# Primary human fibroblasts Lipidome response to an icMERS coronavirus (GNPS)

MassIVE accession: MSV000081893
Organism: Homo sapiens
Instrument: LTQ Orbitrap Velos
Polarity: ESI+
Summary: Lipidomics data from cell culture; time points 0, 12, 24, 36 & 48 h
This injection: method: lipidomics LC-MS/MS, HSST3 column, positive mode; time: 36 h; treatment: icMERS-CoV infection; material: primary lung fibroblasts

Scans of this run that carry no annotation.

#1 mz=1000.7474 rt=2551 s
227.200 <992>,
255.231 <1000>

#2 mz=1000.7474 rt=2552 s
227.165 <571>,
255.226 <1000>,
299.243 <48>,
359.249 <48>,
387.316 <54>,
915.541 <85>,
983.248 <53>,
983.997 <149>

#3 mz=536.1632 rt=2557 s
149.045 <513>,
167.055 <146>,
221.084 <113>,
223.063 <101>,
239.094 <66>,
281.051 <610>,
299.061 <1000>,
326.965 <50>,
341.017 <94>,
344.975 <209>,
359.028 <155>,
415.036 <469>

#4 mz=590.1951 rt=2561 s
121.064 <62>,
133.086 <233>,
165.091 <90>,
177.113 <84>,
206.910 <42>,
209.117 <48>,
227.779 <42>,
233.220 <54>,
235.126 <46>,
247.205 <86>,
291.232 <166>,
399.017 <41>,
403.325 <54>,
590.195 <1000>

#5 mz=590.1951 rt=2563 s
505.469 <77>,
527.291 <47>,
529.748 <49>,
532.617 <72>,
534.434 <43>,
554.683 <50>,
555.470 <61>,
558.665 <57>,
571.621 <283>,
572.510 <418>,
573.478 <1000>

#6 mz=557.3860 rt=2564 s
255.181 <47>,
285.792 <57>,
295.697 <68>,
301.371 <40>,
309.370 <43>,
371.370 <105>,
372.218 <58>,
399.353 <45>,
426.836 <52>,
431.472 <71>,
445.366 <43>,
447.837 <59>,
472.234 <42>,
473.289 <61>,
481.366 <45>,
483.354 <44>,
495.437 <48>,
497.464 <82>,
498.501 <41>,
499.457 <199>,
500.334 <74>,
501.419 <818>,
511.405 <49>,
513.413 <204>,
521.512 <53>,
522.445 <58>,
525.592 <57>,
527.416 <79>,
539.340 <1000>,
540.549 <321>,
549.076 <153>

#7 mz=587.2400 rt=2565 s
211.160 <93>,
342.109 <56>,
568.656 <73>,
570.089 <1000>

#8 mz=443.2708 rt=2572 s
331.199 <40>,
358.207 <83>,
385.370 <46>,
387.230 <1000>,
388.207 <46>,
425.385 <128>,
426.410 <63>

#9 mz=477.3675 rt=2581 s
151.114 <40>,
357.337 <58>,
375.413 <43>,
389.352 <54>,
392.289 <61>,
393.327 <48>,
403.281 <67>,
417.459 <88>,
419.399 <91>,
420.449 <51>,
421.380 <125>,
431.387 <68>,
441.537 <78>,
445.404 <50>,
459.386 <1000>,
460.386 <374>

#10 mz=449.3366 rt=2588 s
123.134 <47>,
389.378 <92>,
393.402 <59>,
413.486 <68>,
419.458 <55>,
431.441 <1000>,
433.255 <71>

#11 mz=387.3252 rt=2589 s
173.032 <80>,
201.138 <1000>,
201.999 <43>,
217.210 <98>,
219.173 <146>,
243.285 <167>,
331.205 <338>,
352.427 <221>,
369.335 <229>,
370.340 <446>

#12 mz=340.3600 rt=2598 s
192.136 <44>,
225.147 <51>,
254.282 <58>,
267.287 <74>,
268.328 <49>,
280.327 <207>,
281.135 <84>,
283.041 <74>,
284.272 <449>,
294.319 <45>,
296.309 <550>,
296.963 <81>,
298.312 <73>,
304.349 <144>,
305.285 <255>,
308.339 <71>,
311.318 <997>,
312.352 <41>,
322.243 <480>,
323.335 <1000>

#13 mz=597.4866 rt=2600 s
237.239 <43>,
267.263 <49>,
311.291 <1000>,
313.321 <818>,
314.234 <55>,
521.476 <41>,
523.476 <49>,
537.325 <89>,
539.486 <46>,
541.459 <208>,
555.679 <67>,
579.489 <226>,
580.547 <201>

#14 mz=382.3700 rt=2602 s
323.396 <129>,
354.404 <1000>,
364.378 <156>,
365.425 <43>

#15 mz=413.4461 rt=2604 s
95.085 <42>,
101.060 <41>,
111.044 <103>,
129.054 <55>,
171.005 <123>,
189.015 <247>,
245.153 <52>,
301.140 <1000>,
302.144 <60>,
395.332 <41>,
395.406 <40>

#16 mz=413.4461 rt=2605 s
111.039 <67>,
129.071 <124>,
189.123 <75>,
203.159 <103>,
225.058 <64>,
240.854 <58>,
245.164 <56>,
255.260 <328>,
267.294 <68>,
269.237 <350>,
273.286 <114>,
281.172 <73>,
283.169 <86>,
287.194 <126>,
298.341 <56>,
301.216 <537>,
302.190 <120>,
313.206 <95>,
324.315 <72>,
325.210 <137>,
326.226 <50>,
329.162 <69>,
339.180 <70>,
340.249 <57>,
341.217 <51>,
353.383 <204>,
354.096 <80>,
355.294 <70>,
357.350 <176>,
366.406 <237>,
367.354 <186>,
381.379 <94>,
383.353 <59>,
394.740 <108>,
395.371 <1000>,
396.297 <311>

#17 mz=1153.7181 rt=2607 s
233.891 <190>,
296.944 <348>,
318.151 <191>,
521.946 <190>,
522.663 <224>,
562.857 <353>,
564.238 <160>,
622.006 <230>,
652.514 <610>,
657.626 <246>,
682.750 <149>,
684.020 <1000>,
691.758 <249>,
715.839 <243>,
721.069 <145>,
731.526 <343>,
738.129 <207>,
773.560 <266>,
777.567 <566>,
816.100 <169>,
844.786 <572>,
845.700 <357>,
846.798 <760>,
916.525 <325>,
926.010 <486>,
927.577 <425>,
931.198 <423>,
943.643 <576>,
983.503 <325>,
995.106 <415>,
1007.877 <154>,
1043.468 <640>,
1081.575 <145>,
1084.699 <197>,
1096.059 <339>,
1136.108 <598>

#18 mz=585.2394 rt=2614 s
211.176 <179>,
340.011 <157>,
552.542 <53>,
566.751 <74>,
568.145 <1000>

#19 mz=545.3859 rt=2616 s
219.967 <58>,
282.316 <56>,
310.202 <50>,
355.306 <73>,
397.450 <40>,
404.232 <46>,
414.373 <55>,
415.407 <79>,
425.239 <44>,
432.791 <47>,
433.512 <69>,
457.360 <111>,
459.490 <66>,
460.532 <119>,
468.521 <57>,
469.360 <42>,
471.338 <199>,
485.315 <119>,
486.529 <46>,
487.512 <116>,
488.565 <82>,
489.433 <381>,
500.506 <80>,
514.472 <46>,
516.594 <42>,
526.743 <232>,
527.524 <1000>,
528.527 <305>,
536.523 <42>

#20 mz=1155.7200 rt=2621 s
277.235 <375>,
532.780 <170>,
543.821 <223>,
684.837 <1000>,
739.763 <231>,
743.133 <200>,
751.217 <164>,
761.597 <186>,
779.167 <231>,
813.955 <206>,
825.830 <538>,
829.499 <717>,
846.713 <202>,
848.792 <481>,
891.441 <382>,
893.799 <313>,
901.747 <528>,
915.506 <519>,
941.796 <313>,
958.560 <240>,
964.662 <348>,
983.576 <268>,
986.191 <889>,
987.569 <314>,
1018.388 <212>,
1044.810 <188>,
1057.713 <219>,
1058.672 <585>,
1066.738 <211>,
1068.781 <651>,
1070.849 <234>,
1081.006 <718>,
1084.005 <638>,
1106.841 <496>,
1111.848 <257>,
1137.839 <862>

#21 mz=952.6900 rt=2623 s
227.136 <686>,
255.173 <1000>,
935.749 <232>

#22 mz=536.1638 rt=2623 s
149.044 <651>,
167.055 <199>,
221.084 <110>,
223.063 <91>,
225.042 <103>,
239.094 <73>,
281.050 <616>,
299.061 <1000>,
326.965 <81>,
341.017 <68>,
344.975 <342>,
359.028 <135>,
415.035 <137>

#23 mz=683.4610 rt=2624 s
146.981 <72>,
252.268 <116>,
253.271 <40>,
264.268 <1000>,
265.271 <351>,
282.278 <87>,
500.443 <396>,
552.605 <43>,
624.435 <198>

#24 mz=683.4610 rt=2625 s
264.248 <599>,
265.321 <176>,
429.132 <134>,
502.605 <646>,
503.666 <419>,
504.602 <135>,
520.583 <229>,
521.672 <145>,
552.699 <72>,
623.608 <57>,
624.557 <1000>,
665.782 <154>,
666.422 <365>

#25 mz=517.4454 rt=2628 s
363.401 <149>,
405.366 <1000>,
406.117 <57>,
445.457 <48>,
502.509 <140>

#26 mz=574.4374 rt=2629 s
149.156 <91>,
219.215 <78>,
237.293 <101>,
292.321 <76>,
308.257 <73>,
319.319 <110>,
337.335 <166>,
338.261 <103>,
339.341 <110>,
349.352 <68>,
403.420 <72>,
427.380 <79>,
436.407 <73>,
461.660 <154>,
462.516 <125>,
484.127 <75>,
487.555 <464>,
489.476 <94>,
490.544 <117>,
500.519 <67>,
513.366 <90>,
514.480 <137>,
515.381 <137>,
516.570 <169>,
517.457 <88>,
518.514 <161>,
528.495 <104>,
529.566 <106>,
530.470 <81>,
537.800 <119>,
538.764 <143>,
539.642 <127>,
542.530 <144>,
555.671 <353>,
556.540 <1000>,
557.459 <288>

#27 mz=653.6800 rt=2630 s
255.184 <80>,
283.303 <43>,
326.389 <536>,
327.363 <1000>,
328.397 <559>,
597.541 <61>,
635.509 <67>,
636.540 <50>

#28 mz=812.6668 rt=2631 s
120.966 <181>,
184.073 <374>,
207.997 <1000>,
605.548 <267>,
627.531 <124>

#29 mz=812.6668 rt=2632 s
208.040 <149>,
326.393 <418>,
431.438 <80>,
487.389 <1000>,
605.648 <132>,
627.656 <271>,
714.754 <44>,
725.729 <137>

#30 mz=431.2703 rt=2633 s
314.380 <181>,
318.946 <69>,
320.949 <164>,
343.051 <44>,
375.267 <1000>,
413.404 <63>

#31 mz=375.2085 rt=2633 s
263.082 <164>,
319.145 <727>,
375.207 <1000>

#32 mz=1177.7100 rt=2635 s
884.604 <141>,
885.609 <399>,
886.611 <1000>,
1133.716 <106>,
1177.705 <87>

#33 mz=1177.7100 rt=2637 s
884.778 <139>,
885.753 <389>,
886.757 <1000>,
1159.955 <41>

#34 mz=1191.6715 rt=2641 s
158.996 <49>,
170.996 <136>,
201.007 <61>,
219.017 <46>,
261.027 <1000>,
279.038 <322>,
380.246 <136>,
542.298 <84>,
884.603 <625>,
900.578 <161>,
1147.702 <81>

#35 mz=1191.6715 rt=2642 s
542.381 <144>,
780.655 <54>,
884.768 <446>,
900.749 <1000>,
1173.830 <116>

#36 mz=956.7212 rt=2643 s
227.193 <545>,
228.157 <51>,
255.238 <1000>,
256.219 <49>,
283.334 <76>,
387.414 <92>,
939.797 <182>

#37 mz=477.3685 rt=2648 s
151.146 <57>,
220.039 <42>,
393.268 <48>,
403.472 <60>,
417.355 <100>,
419.492 <86>,
420.473 <48>,
421.352 <82>,
431.368 <58>,
435.786 <43>,
441.460 <82>,
442.254 <64>,
458.829 <139>,
459.500 <1000>,
460.374 <245>

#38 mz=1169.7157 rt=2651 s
267.909 <237>,
285.349 <379>,
327.306 <374>,
338.988 <304>,
377.404 <635>,
563.681 <244>,
675.562 <563>,
745.640 <481>,
759.663 <431>,
761.062 <439>,
780.561 <315>,
783.809 <329>,
787.766 <544>,
799.653 <805>,
814.751 <236>,
819.350 <484>,
823.659 <593>,
835.558 <271>,
839.666 <299>,
846.013 <435>,
853.496 <721>,
857.929 <843>,
877.749 <624>,
957.166 <512>,
973.829 <500>,
979.070 <297>,
1002.559 <736>,
1041.932 <503>,
1082.878 <586>,
1110.181 <752>,
1123.740 <808>,
1133.995 <873>,
1135.751 <448>,
1137.873 <985>,
1151.898 <674>,
1152.894 <1000>

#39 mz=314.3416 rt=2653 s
296.368 <1000>,
297.228 <59>

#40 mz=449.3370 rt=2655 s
151.168 <46>,
309.318 <43>,
389.416 <112>,
393.431 <98>,
403.497 <61>,
413.449 <117>,
417.425 <55>,
431.454 <1000>,
432.328 <84>,
433.152 <87>
